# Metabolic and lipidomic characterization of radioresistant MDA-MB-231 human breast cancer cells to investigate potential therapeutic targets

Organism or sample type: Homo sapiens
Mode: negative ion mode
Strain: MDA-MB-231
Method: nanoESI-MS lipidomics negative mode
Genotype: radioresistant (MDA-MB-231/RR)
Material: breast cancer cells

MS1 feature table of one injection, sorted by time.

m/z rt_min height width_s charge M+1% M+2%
612.6 1.28 5.7e3 11 - - -
886.8 1.28 4.4e3 1 - - -
510.3 1.28 3.2e3 9 - - -
618.3 1.28 3.0e3 2 - - -
836.5 1.28 2.8e3 2 - - -
511.1 1.29 4.7e3 4 - - -
567.6 1.29 4.0e3 3 - - -
606.1 1.29 3.7e3 2 - - -
558.5 1.29 6.0e3 6 - - -
576.1 1.29 4.8e3 6 - - -
551.1 1.29 4.4e3 10 - - -
808.9 1.29 4.2e3 7 - - -
1043.2 1.29 3.4e3 2 - - -
628.3 1.29 2.9e3 9 - - -
805.8 1.29 2.8e3 2 - - -
578.1 1.29 6.7e3 8 - - -
590.1 1.29 5.7e3 4 - - -
557.9 1.29 3.8e3 2 - - -
606.9 1.29 6.4e3 8 - - -
509.1 1.29 5.0e3 6 - - -
615.4 1.29 4.7e3 4 - - -
606.6 1.29 4.5e3 5 - - -
551.9 1.29 3.8e3 1 1 58 -
762.7 1.29 3.0e3 2 - - -
1039.3 1.29 2.8e3 9 - - -
596.4 1.29 6.6e3 1 1 62 -
609.3 1.29 6.5e3 4 - - -
595.9 1.29 6.2e3 1 - - -
616.4 1.29 5.2e3 1 - - -
808.5 1.29 5.1e3 7 - - -
591.2 1.29 4.0e3 6 - - -
600.2 1.29 3.7e3 6 - - -
579.7 1.29 3.4e3 6 - - -
775.5 1.29 3.4e3 5 - - -
595.4 1.30 5.8e3 6 - - -
807.1 1.30 5.3e3 11 - - -
613.9 1.30 4.9e3 8 - - -
509.4 1.30 4.6e3 4 - - -
1040.4 1.30 4.0e3 2 - - -
630.1 1.30 3.5e3 5 - - -
831.5 1.30 2.9e3 9 - - -
577.6 1.30 4.1e3 1 - - -
598.1 1.30 3.9e3 5 - - -
841.5 1.30 3.2e3 2 - - -
631.4 1.30 3.1e3 3 - - -
864.6 1.30 2.8e3 7 - - -
887.2 1.30 2.8e3 2 - - -
598.5 1.30 2.7e3 4 - - -
748.5 1.30 6.4e3 3 - - -
539.9 1.30 3.2e3 3 - - -
575.3 1.30 2.9e3 7 - - -
592.1 1.30 6.0e3 7 1 54 -
748.6 1.30 5.3e3 3 - - -
810.2 1.30 3.6e3 2 - - -
834.4 1.30 3.6e3 13 - - -
549.2 1.30 3.4e3 6 - - -
836.4 1.30 3.2e3 4 - - -
805.7 1.30 3.2e3 7 - - -
590.7 1.30 3.0e3 10 - - -
693.5 1.30 2.9e3 17 - - -
606.0 1.30 2.8e3 1 - - -
616.2 1.31 6.8e3 4 - - -
718.6 1.31 5.9e3 4 1 68 -
785.0 1.31 5.7e3 3 - - -
510.7 1.31 4.0e3 2 - - -
550.2 1.31 4.0e3 1 - - -
580.9 1.31 3.5e3 9 - - -
1062.4 1.31 3.4e3 13 - - -
830.6 1.31 2.9e3 6 - - -
745.6 1.31 2.8e3 7 - - -
818.4 1.31 5.6e3 6 - - -
863.6 1.31 4.8e3 4 - - -
618.0 1.31 3.4e3 6 - - -
636.1 1.31 2.8e3 14 - - -
608.1 1.31 6.6e3 2 - - -
593.6 1.31 5.9e3 1 - - -
511.0 1.31 4.9e3 8 - - -
783.2 1.31 2.9e3 6 - - -
611.6 1.31 5.7e3 12 - - -
559.9 1.31 4.0e3 3 - - -
624.1 1.31 3.4e3 6 - - -
533.1 1.31 2.9e3 7 - - -
761.4 1.32 6.9e3 8 - - -
613.0 1.32 5.2e3 9 - - -
758.5 1.32 3.7e3 7 - - -
561.5 1.32 6.1e3 3 - - -
818.5 1.32 5.3e3 1 - - -
632.6 1.32 4.4e3 13 1 64 -
622.0 1.32 2.8e3 3 - - -
886.8 1.32 4.6e3 2 - - -
809.0 1.32 4.6e3 7 - - -
591.8 1.32 3.5e3 1 - - -
630.7 1.32 3.3e3 6 - - -
1067.1 1.32 3.1e3 2 - - -
773.6 1.32 2.9e3 5 - - -
1058.0 1.32 2.7e3 6 - - -
558.8 1.32 6.5e3 5 - - -
591.3 1.32 3.1e3 1 - - -
810.0 1.33 4.3e3 6 - - -
552.2 1.33 3.8e3 2 1 53 -
784.7 1.33 3.3e3 1 - - -
628.0 1.33 2.8e3 5 1 64 -
1065.1 1.33 2.7e3 6 - - -
559.2 1.33 6.5e3 3 - - -
608.7 1.33 6.5e3 8 - - -
615.2 1.33 4.9e3 8 - - -
819.4 1.33 4.5e3 5 - - -
617.0 1.33 4.0e3 4 - - -
750.6 1.33 3.9e3 6 - - -
626.2 1.33 3.7e3 10 - - -
762.2 1.33 3.5e3 15 - - -
883.6 1.33 3.2e3 6 - - -
718.6 1.33 5.0e3 3 - - -
784.0 1.33 3.8e3 9 - - -
722.6 1.33 3.7e3 6 - - -
805.5 1.33 3.2e3 2 - - -
598.6 1.33 2.8e3 3 - - -
618.4 1.33 2.8e3 3 - - -
1014.4 1.33 2.8e3 12 - - -
551.3 1.33 3.6e3 8 - - -
1060.0 1.33 3.1e3 9 1 64 -
785.2 1.33 5.8e3 1 - - -
716.5 1.33 2.7e3 3 1 65 -
533.1 1.33 2.7e3 10 - - -
535.8 1.34 6.5e3 8 - - -
886.6 1.34 6.0e3 4 - - -
590.1 1.34 5.6e3 10 - - -
509.0 1.34 5.3e3 1 - - -
790.7 1.34 3.8e3 2 - - -
577.0 1.34 3.4e3 14 - - -
637.0 1.34 2.8e3 11 - - -
510.8 1.34 3.5e3 2 - - -
1040.7 1.34 3.4e3 4 - - -
558.9 1.34 6.8e3 4 - - -
606.2 1.34 4.4e3 7 - - -
1040.5 1.34 3.2e3 13 - - -
1059.3 1.34 2.8e3 3 - - -
642.0 1.34 3.4e3 7 - - -
884.5 1.34 2.7e3 4 - - -
596.6 1.35 5.3e3 1 - - -
863.6 1.35 4.6e3 4 1 62 -
1066.6 1.35 3.1e3 5 - - -
749.5 1.35 3.0e3 9 - - -
865.5 1.35 2.8e3 7 - - -
812.6 1.35 2.8e3 3 - - -
639.8 1.35 3.6e3 1 - - -
766.5 1.35 3.5e3 4 - - -
540.1 1.35 3.2e3 6 - - -
808.2 1.35 6.1e3 10 - - -
550.0 1.35 5.2e3 8 - - -
615.6 1.35 4.5e3 4 - - -
784.5 1.35 3.8e3 18 - - -
805.4 1.35 3.3e3 5 - - -
1040.9 1.35 3.1e3 1 - - -
792.7 1.35 3.1e3 1 - - -
582.6 1.35 5.3e3 2 - - -
834.4 1.35 3.9e3 12 - - -
721.6 1.35 3.9e3 3 - - -
1041.0 1.35 2.7e3 3 - - -
560.0 1.35 4.6e3 9 - - -
632.8 1.35 3.3e3 6 - - -
818.3 1.36 5.7e3 9 - - -
887.7 1.36 4.8e3 5 - - -
835.5 1.36 4.6e3 7 1 76 -
719.6 1.36 4.2e3 5 - - -
556.5 1.36 3.6e3 5 - - -
747.2 1.36 3.6e3 1 - - -
1067.4 1.36 3.2e3 10 - - -
792.4 1.36 2.8e3 8 - - -
508.7 1.36 4.2e3 2 - - -
814.1 1.36 3.0e3 2 - - -
833.6 1.36 3.0e3 4 - - -
641.0 1.36 3.0e3 6 - - -
626.3 1.36 2.8e3 1 - - -
592.1 1.36 6.4e3 9 - - -
576.0 1.36 4.6e3 6 - - -
639.8 1.36 3.7e3 2 - - -
861.6 1.36 3.1e3 5 1 81 -
777.5 1.36 2.8e3 2 - - -
764.5 1.36 2.7e3 4 - - -
612.8 1.36 4.3e3 3 - - -
835.6 1.36 4.0e3 8 - - -
600.1 1.36 3.6e3 2 - - -
722.5 1.36 3.4e3 4 1 53 -
582.3 1.36 6.5e3 10 - - -
790.4 1.36 5.3e3 7 - - -
567.4 1.36 4.6e3 1 - - -
558.0 1.36 4.2e3 11 - - -
598.1 1.36 4.0e3 8 - - -
805.8 1.37 3.6e3 20 - - -
539.1 1.37 6.9e3 6 - - -
597.3 1.37 5.1e3 5 - - -
618.1 1.37 3.9e3 6 - - -
775.5 1.37 3.6e3 5 - - -
618.1 1.37 3.5e3 4 - - -
804.5 1.37 3.4e3 18 - - -
834.7 1.37 3.1e3 2 - - -
633.7 1.37 2.9e3 1 - - -
833.6 1.37 2.9e3 2 - - -
1061.3 1.37 2.8e3 9 - - -
